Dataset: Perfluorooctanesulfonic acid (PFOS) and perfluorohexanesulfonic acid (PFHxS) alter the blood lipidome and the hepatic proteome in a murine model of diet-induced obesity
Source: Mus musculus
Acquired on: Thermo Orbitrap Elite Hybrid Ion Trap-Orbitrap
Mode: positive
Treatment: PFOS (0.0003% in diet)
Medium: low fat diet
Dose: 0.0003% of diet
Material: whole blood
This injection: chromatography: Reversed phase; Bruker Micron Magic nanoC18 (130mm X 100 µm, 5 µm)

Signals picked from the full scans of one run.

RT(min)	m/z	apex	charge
39.84	426.358	7.0e3	-
39.84	401.346	2.2e3	-
39.84	354.647	1.9e3	-
39.84	355.446	1.4e3	-
39.84	355.437	1.3e3	-
39.84	354.694	1.3e3	-
39.84	387.290	1.1e3	-
39.84	355.563	8.5e2	-
39.87	355.468	1.5e3	3
39.87	354.745	1.4e3	-
39.87	355.526	1.3e3	-
39.87	354.601	1.1e3	-
39.87	355.591	8.3e2	-
39.90	355.414	1.4e3	-
39.90	354.701	1.4e3	-
39.90	354.719	1.2e3	-
39.90	354.652	1.1e3	-
39.90	631.353	1.1e3	-
39.93	355.337	1.2e3	-
39.93	354.727	1.1e3	-
39.93	355.347	9.7e2	-
39.93	813.519	8.9e2	-
39.93	675.379	8.4e2	-
39.93	436.282	7.5e2	-
39.95	830.547	8.7e2	-
39.98	402.358	2.8e3	-
39.98	425.288	2.8e3	1
39.98	769.494	1.8e3	-
39.98	725.466	1.7e3	1
39.98	550.328	1.5e3	-
39.98	791.474	1.2e3	-
39.98	786.519	9.8e2	-
39.98	747.449	9.4e2	-
39.98	1227.299	8.0e2	-
40.00	397.078	5.9e3	-
40.00	703.422	1.3e3	-
40.00	355.398	1.3e3	-
40.00	355.338	1.2e3	-
40.00	354.636	1.1e3	-
40.00	425.110	1.1e3	-
40.00	742.494	1.1e3	-
40.00	399.075	9.7e2	-
40.05	681.440	9.8e2	-
40.05	659.396	9.6e2	-
40.05	381.298	7.6e2	-
40.08	413.267	7.7e2	-
40.11	476.313	2.4e3	-
40.11	354.337	1.1e3	-
40.11	457.045	8.8e2	-
40.11	367.246	8.3e2	-
40.11	460.988	8.3e2	-
40.16	417.039	5.4e3	-
40.24	354.806	2.1e3	-
40.24	367.300	9.2e2	-
40.24	355.438	9.2e2	-
40.31	369.125	8.6e3	1
40.31	485.360	7.5e2	-
40.37	441.104	1.3e3	-
40.37	517.370	7.6e2	-
40.39	639.406	6.1e3	-
40.39	568.338	6.0e3	1
40.39	494.323	5.5e3	1
40.39	683.432	4.7e3	-
40.39	678.477	4.3e3	-
40.39	604.403	4.2e3	-
40.39	634.451	4.1e3	-
40.39	638.108	3.7e3	-
40.39	560.378	3.7e3	-
40.39	727.458	2.9e3	-
40.39	547.094	2.9e3	-
40.39	722.503	2.8e3	-
40.39	565.104	2.7e3	-
40.39	565.333	2.5e3	-
40.39	705.477	2.4e3	-
40.39	521.307	2.4e3	-
40.39	815.634	2.2e3	-
40.39	661.451	2.1e3	-
40.39	354.337	1.9e3	-
40.39	477.282	1.8e3	-
40.39	443.298	1.8e3	-
40.39	567.050	1.7e3	-
40.39	659.286	1.5e3	-
40.39	521.343	1.4e3	-
40.39	473.344	1.4e3	-
40.39	746.604	1.3e3	-
40.39	502.328	1.3e3	-
40.39	545.115	1.2e3	-
40.39	470.087	1.2e3	-
40.39	457.117	1.1e3	-
40.39	354.739	1.1e3	-
40.39	404.943	1.0e3	-
40.39	469.099	1.0e3	-
40.39	705.210	1.0e3	-
40.39	745.190	1.0e3	-
40.39	355.377	1.0e3	-
40.46	521.117	1.2e4	1
40.46	433.256	2.9e3	-
40.46	389.230	1.3e3	-
40.46	355.448	8.3e2	-
40.48	399.272	1.1e3	-
40.51	360.323	1.5e3	-
40.51	395.099	1.1e3	-
40.53	415.303	2.6e3	-
40.56	776.230	2.0e4	1
40.56	1041.265	1.8e4	-
40.56	781.186	1.7e4	1
40.56	551.354	1.7e4	1
40.56	850.249	1.7e4	1
40.56	628.193	1.6e4	1
40.56	998.286	1.5e4	1
40.56	507.328	1.5e4	1
40.56	651.143	1.4e4	1
40.56	702.212	1.3e4	1
40.56	431.069	1.3e4	1
40.56	924.268	1.3e4	1
40.56	593.156	1.3e4	-
40.56	1259.324	1.3e4	1
40.56	908.236	1.2e4	1
40.56	1221.343	1.2e4	1
40.56	595.380	1.2e4	1
40.56	873.199	1.2e4	-
40.56	765.154	1.1e4	1
40.56	595.136	1.1e4	1
40.56	874.200	1.1e4	1
40.56	1146.323	1.0e4	1
40.56	855.204	1.0e4	1
40.56	537.148	9.9e3	1
40.56	725.162	9.8e3	1
40.56	1220.342	9.1e3	-
40.56	1072.305	8.7e3	1
40.56	906.257	8.6e3	1
40.56	545.078	8.5e3	-
40.56	667.175	8.3e3	1
40.56	637.107	8.2e3	-
40.56	419.995	8.1e3	-
40.56	1003.241	7.9e3	1
40.56	784.584	7.8e3	-
40.56	799.181	7.7e3	-
40.56	579.122	7.3e3	-
40.56	947.218	7.2e3	1
40.56	929.223	6.6e3	-
40.56	800.181	6.6e3	1
40.56	930.224	6.3e3	-
40.56	420.992	6.0e3	-
40.56	1152.279	5.9e3	1
40.56	605.135	5.9e3	1
40.56	520.338	5.7e3	-
40.56	590.425	5.3e3	-
40.56	744.191	5.2e3	-
40.56	834.218	5.2e3	1
40.56	913.192	4.9e3	1
40.56	654.123	4.8e3	-
40.56	639.071	4.8e3	-
40.56	1055.295	4.7e3	1
40.56	1151.279	4.5e3	-
40.56	1077.260	4.5e3	1
40.56	1022.237	4.3e3	1
40.56	1225.298	4.3e3	1
40.56	1228.296	4.2e3	-
40.56	610.182	4.2e3	-
40.56	621.076	4.1e3	1
40.56	433.047	4.0e3	-
40.56	529.372	3.9e3	-
40.56	619.096	3.7e3	1
40.56	1333.343	3.7e3	1
40.56	1043.263	3.6e3	-
40.56	1021.238	3.6e3	-
40.56	546.398	3.6e3	-
40.56	371.277	3.5e3	-
40.56	573.399	3.5e3	-
40.56	480.156	3.4e3	-
40.56	711.110	3.3e3	-
40.56	1295.360	3.3e3	1
40.56	980.276	3.3e3	1
40.56	1054.294	3.1e3	-
40.56	839.173	2.9e3	-
40.56	493.013	2.8e3	-
40.56	639.104	2.8e3	-
40.56	768.552	2.7e3	-
40.56	595.154	2.6e3	-
40.56	441.321	2.6e3	-
40.56	547.075	2.5e3	-
40.56	1337.342	2.4e3	-
40.56	834.599	2.4e3	-
40.56	932.222	2.4e3	-
40.56	485.346	2.3e3	-
40.56	507.065	2.3e3	-
40.56	581.083	2.3e3	-
40.56	641.069	2.2e3	-
40.56	820.208	2.2e3	-
40.56	801.159	2.1e3	-
40.56	530.138	1.9e3	-
40.56	501.107	1.7e3	-
40.56	582.102	1.7e3	-
40.56	567.068	1.7e3	-
40.56	473.057	1.6e3	-
40.56	502.373	1.6e3	-
40.56	354.683	1.5e3	-
40.56	468.102	1.3e3	-
40.56	354.623	1.3e3	-
